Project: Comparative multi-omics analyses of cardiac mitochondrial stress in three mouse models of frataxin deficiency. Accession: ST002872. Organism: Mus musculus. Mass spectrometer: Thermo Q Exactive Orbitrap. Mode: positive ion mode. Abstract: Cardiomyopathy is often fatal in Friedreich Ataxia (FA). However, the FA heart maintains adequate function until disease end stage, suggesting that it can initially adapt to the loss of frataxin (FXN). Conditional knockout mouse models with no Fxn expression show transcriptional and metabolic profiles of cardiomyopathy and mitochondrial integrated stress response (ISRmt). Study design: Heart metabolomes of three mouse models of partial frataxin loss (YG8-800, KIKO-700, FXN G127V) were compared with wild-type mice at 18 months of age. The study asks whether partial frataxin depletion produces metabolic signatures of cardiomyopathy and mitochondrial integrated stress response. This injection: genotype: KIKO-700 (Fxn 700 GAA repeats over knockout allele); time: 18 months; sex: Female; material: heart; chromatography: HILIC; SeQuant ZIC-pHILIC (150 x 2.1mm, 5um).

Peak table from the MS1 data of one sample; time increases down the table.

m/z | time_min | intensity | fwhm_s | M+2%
181.020 | 8.51 | 5.3e4 | 46 | -
204.995 | 8.51 | 5.0e4 | 23 | -
112.076 | 8.51 | 4.5e4 | 78 | -
153.041 | 8.51 | 4.4e4 | 17 | -
104.099 | 8.51 | 4.3e4 | 12 | -
104.116 | 8.51 | 4.2e4 | 10 | -
231.170 | 8.51 | 4.2e4 | 10 | -
136.039 | 8.51 | 3.3e4 | 16 | -
208.025 | 8.51 | 3.3e4 | 19 | -
209.079 | 8.51 | 3.3e4 | 19 | -
94.045 | 8.51 | 2.9e4 | 9 | -
193.144 | 8.51 | 2.8e4 | 77 | -
239.106 | 8.53 | 3.3e5 | 12 | -
104.112 | 8.53 | 1.6e5 | 17 | -
207.081 | 8.53 | 9.9e4 | 90 | -
104.102 | 8.53 | 6.9e4 | 11 | -
261.088 | 8.53 | 5.8e4 | 12 | -
245.181 | 8.53 | 4.7e4 | 9 | -
149.023 | 8.53 | 3.7e4 | 68 | -
145.097 | 8.53 | 3.7e4 | 76 | -
292.070 | 8.53 | 3.7e4 | 12 | -
98.060 | 8.53 | 3.6e4 | 76 | -
174.076 | 8.53 | 3.5e4 | 72 | -
161.092 | 8.53 | 3.2e4 | 12 | -
324.042 | 8.53 | 2.8e4 | 15 | -
243.184 | 8.55 | 1.5e5 | 12 | -
96.044 | 8.55 | 9.3e4 | 99 | -
146.019 | 8.55 | 7.9e4 | 30 | -
120.056 | 8.55 | 7.7e4 | 89 | -
147.048 | 8.55 | 7.3e4 | 14 | -
324.087 | 8.55 | 4.1e4 | 5 | -
197.005 | 8.55 | 4.0e4 | 14 | -
269.044 | 8.57 | 8.3e4 | 12 | -
251.044 | 8.57 | 3.7e4 | 11 | -
249.108 | 8.57 | 3.7e4 | 11 | -
295.045 | 8.57 | 3.4e4 | 16 | -
180.066 | 8.57 | 3.0e4 | 7 | -
202.056 | 8.57 | 2.7e4 | 46 | -
105.104 | 8.59 | 2.2e5 | 16 | -
270.202 | 8.59 | 1.9e5 | 12 | -
141.066 | 8.59 | 1.6e5 | 14 | -
164.074 | 8.59 | 9.6e4 | 15 | -
310.071 | 8.59 | 6.2e4 | 9 | -
201.027 | 8.59 | 4.7e4 | 37 | -
260.044 | 8.59 | 3.8e4 | 32 | -
245.043 | 8.59 | 3.6e4 | 12 | -
186.043 | 8.59 | 2.7e4 | 17 | -
124.076 | 8.61 | 1.1e5 | 17 | -
224.088 | 8.61 | 8.2e4 | 36 | -
253.067 | 8.61 | 7.3e4 | 10 | -
106.114 | 8.61 | 7.2e4 | 15 | -
148.994 | 8.61 | 6.1e4 | 27 | -
126.022 | 8.61 | 4.6e4 | 83 | -
294.001 | 8.61 | 4.4e4 | 11 | -
135.055 | 8.61 | 4.3e4 | 90 | -
340.997 | 8.61 | 4.1e4 | 25 | -
267.111 | 8.61 | 3.7e4 | 12 | -
223.042 | 8.61 | 3.5e4 | 19 | -
268.980 | 8.61 | 3.3e4 | 6 | -
979.807 | 8.61 | 3.1e4 | 11 | -
979.755 | 8.61 | 2.8e4 | 12 | -
142.086 | 8.63 | 1.2e5 | 17 | -
226.048 | 8.63 | 9.8e4 | 87 | -
294.093 | 8.63 | 6.9e4 | 10 | -
235.066 | 8.63 | 5.2e4 | 16 | -
254.996 | 8.63 | 5.1e4 | 31 | -
292.035 | 8.63 | 5.0e4 | 15 | -
291.026 | 8.63 | 4.4e4 | 9 | -
276.058 | 8.63 | 3.9e4 | 5 | -
313.045 | 8.63 | 3.9e4 | 6 | -
196.035 | 8.63 | 3.7e4 | 16 | -
122.060 | 8.63 | 3.1e4 | 95 | -
165.066 | 8.63 | 2.9e4 | 10 | -
154.005 | 8.65 | 1.7e5 | 46 | -
184.003 | 8.65 | 1.2e5 | 25 | -
229.177 | 8.65 | 1.1e5 | 11 | -
229.136 | 8.65 | 9.1e4 | 15 | -
80.050 | 8.65 | 7.6e4 | 88 | -
104.114 | 8.65 | 7.5e4 | 14 | -
354.285 | 8.65 | 5.5e4 | 11 | -
123.040 | 8.65 | 3.6e4 | 11 | -
368.149 | 8.65 | 2.8e4 | 10 | -
191.081 | 8.65 | 2.8e4 | 12 | -
225.030 | 8.67 | 3.7e5 | 23 | -
339.018 | 8.67 | 1.8e5 | 20 | -
281.030 | 8.67 | 1.4e5 | 21 | -
323.040 | 8.67 | 1.3e5 | 26 | -
197.059 | 8.67 | 9.9e4 | 9 | -
297.007 | 8.67 | 9.1e4 | 17 | -
297.991 | 8.67 | 8.4e4 | 22 | -
379.994 | 8.67 | 8.2e4 | 17 | -
224.979 | 8.67 | 7.4e4 | 19 | -
98.975 | 8.67 | 7.0e4 | 85 | -
266.006 | 8.67 | 7.0e4 | 20 | -
158.013 | 8.67 | 6.3e4 | 57 | -
223.008 | 8.67 | 6.0e4 | 25 | -
242.115 | 8.67 | 5.9e4 | 10 | -
333.062 | 8.67 | 5.4e4 | 12 | -
369.213 | 8.67 | 5.3e4 | 23 | -
265.956 | 8.67 | 5.0e4 | 16 | -
241.228 | 8.67 | 4.9e4 | 87 | -
238.987 | 8.67 | 4.4e4 | 6 | -
307.063 | 8.67 | 3.8e4 | 9 | -
265.052 | 8.67 | 3.1e4 | 7 | -
208.075 | 8.69 | 3.1e5 | 128 | -
199.039 | 8.69 | 2.1e5 | 144 | -
184.046 | 8.69 | 1.5e5 | 84 | -
242.053 | 8.69 | 1.4e5 | 80 | -
164.067 | 8.69 | 1.0e5 | 38 | -
190.144 | 8.69 | 9.8e4 | 12 | -
263.031 | 8.69 | 7.0e4 | 11 | -
317.084 | 8.69 | 6.6e4 | 16 | -
100.039 | 8.69 | 5.4e4 | 82 | -
758.222 | 8.69 | 4.9e4 | 104 | -
325.019 | 8.69 | 4.7e4 | 9 | -
338.967 | 8.69 | 4.2e4 | 10 | -
382.969 | 8.69 | 4.1e4 | 12 | -
239.019 | 8.71 | 1.5e5 | 22 | -
209.052 | 8.71 | 1.4e5 | 25 | -
189.123 | 8.71 | 9.6e4 | 16 | -
179.994 | 8.71 | 7.4e4 | 11 | -
322.006 | 8.71 | 6.5e4 | 10 | -
337.983 | 8.71 | 4.5e4 | 9 | -
185.059 | 8.71 | 4.2e4 | 7 | -
329.006 | 8.71 | 4.0e4 | 26 | -
262.982 | 8.73 | 2.2e5 | 17 | -
183.062 | 8.73 | 2.2e5 | 120 | -
182.048 | 8.73 | 7.0e4 | 10 | -
404.993 | 8.73 | 5.9e4 | 9 | -
116.107 | 8.73 | 5.9e4 | 9 | -
220.971 | 8.73 | 5.8e4 | 9 | -
218.034 | 8.73 | 5.6e4 | 56 | -
390.260 | 8.75 | 2.5e5 | 7 | -
107.967 | 8.75 | 1.3e5 | 28 | -
227.070 | 8.75 | 1.0e5 | 41 | -
304.008 | 8.75 | 8.8e4 | 16 | -
152.082 | 8.75 | 7.1e4 | 58 | -
251.185 | 8.75 | 6.4e4 | 12 | -
186.185 | 8.75 | 6.1e4 | 12 | -
162.100 | 8.77 | 3.6e5 | 17 | -
247.004 | 8.77 | 1.8e5 | 16 | -
364.017 | 8.77 | 1.1e5 | 17 | -
180.978 | 8.77 | 8.5e4 | 61 | -
160.116 | 8.77 | 7.9e4 | 6 | -
182.026 | 8.77 | 6.3e4 | 49 | -
139.998 | 8.77 | 2.8e4 | 14 | -
182.115 | 8.79 | 4.1e5 | 12 | -
260.081 | 8.79 | 1.4e5 | 12 | -
125.021 | 8.79 | 6.9e4 | 9 | -
301.107 | 8.82 | 4.1e5 | 16 | -
144.066 | 8.82 | 1.8e5 | 10 | -
102.091 | 8.82 | 1.6e5 | 20 | -
162.615 | 8.82 | 1.1e5 | 7 | -
94.053 | 8.82 | 8.9e4 | 11 | -
285.130 | 8.84 | 2.2e5 | 14 | -
103.039 | 8.84 | 1.1e5 | 14 | -
343.234 | 8.84 | 8.6e4 | 11 | -
101.060 | 8.84 | 7.3e4 | 7 | -
161.130 | 8.86 | 3.8e5 | 14 | -
244.103 | 8.86 | 1.8e5 | 10 | -
345.199 | 8.86 | 1.8e5 | 10 | -
506.305 | 8.86 | 1.4e5 | 7 | -
168.102 | 8.86 | 1.3e5 | 10 | -
484.323 | 8.86 | 1.2e5 | 5 | -
342.083 | 8.86 | 4.0e4 | 9 | -
162.126 | 8.88 | 4.0e5 | 16 | -
200.068 | 8.88 | 2.1e5 | 10 | -
307.223 | 8.88 | 1.8e5 | 9 | -
195.123 | 8.88 | 4.0e4 | 11 | -
305.027 | 8.90 | 1.3e5 | 25 | -
176.128 | 8.90 | 9.1e4 | 9 | -
426.317 | 8.90 | 4.4e4 | 7 | -
144.066 | 8.92 | 2.1e5 | 9 | -
124.076 | 8.92 | 1.2e5 | 7 | -
152.057 | 8.92 | 7.4e4 | 14 | -
266.209 | 8.92 | 4.3e4 | 9 | -
131.118 | 8.92 | 3.5e4 | 5 | -
341.102 | 8.94 | 1.5e5 | 15 | -
162.133 | 8.94 | 1.4e5 | 17 | -
221.186 | 8.94 | 1.2e5 | 9 | -
423.104 | 8.94 | 1.1e5 | 14 | -
460.041 | 8.94 | 9.1e4 | 10 | -
324.034 | 8.94 | 7.4e4 | 29 | -
303.056 | 8.94 | 7.4e4 | 7 | -
327.143 | 8.94 | 7.1e4 | 19 | -
463.179 | 8.94 | 3.2e4 | 7 | -
105.104 | 8.96 | 4.1e5 | 11 | -
207.207 | 8.96 | 2.3e5 | 6 | -
344.098 | 8.96 | 2.1e5 | 22 | -
162.169 | 8.96 | 9.6e4 | 17 | -
220.044 | 8.96 | 4.3e4 | 19 | -
444.064 | 8.96 | 3.5e4 | 26 | -
261.144 | 8.96 | 3.3e4 | 12 | -
317.079 | 8.98 | 3.4e5 | 22 | -
165.054 | 8.98 | 2.9e5 | 16 | -
270.202 | 8.98 | 2.3e5 | 9 | -
226.045 | 8.98 | 1.8e5 | 10 | -
124.024 | 8.98 | 1.7e5 | 132 | -
122.095 | 8.98 | 1.2e5 | 21 | -
283.058 | 8.98 | 9.6e4 | 6 | -
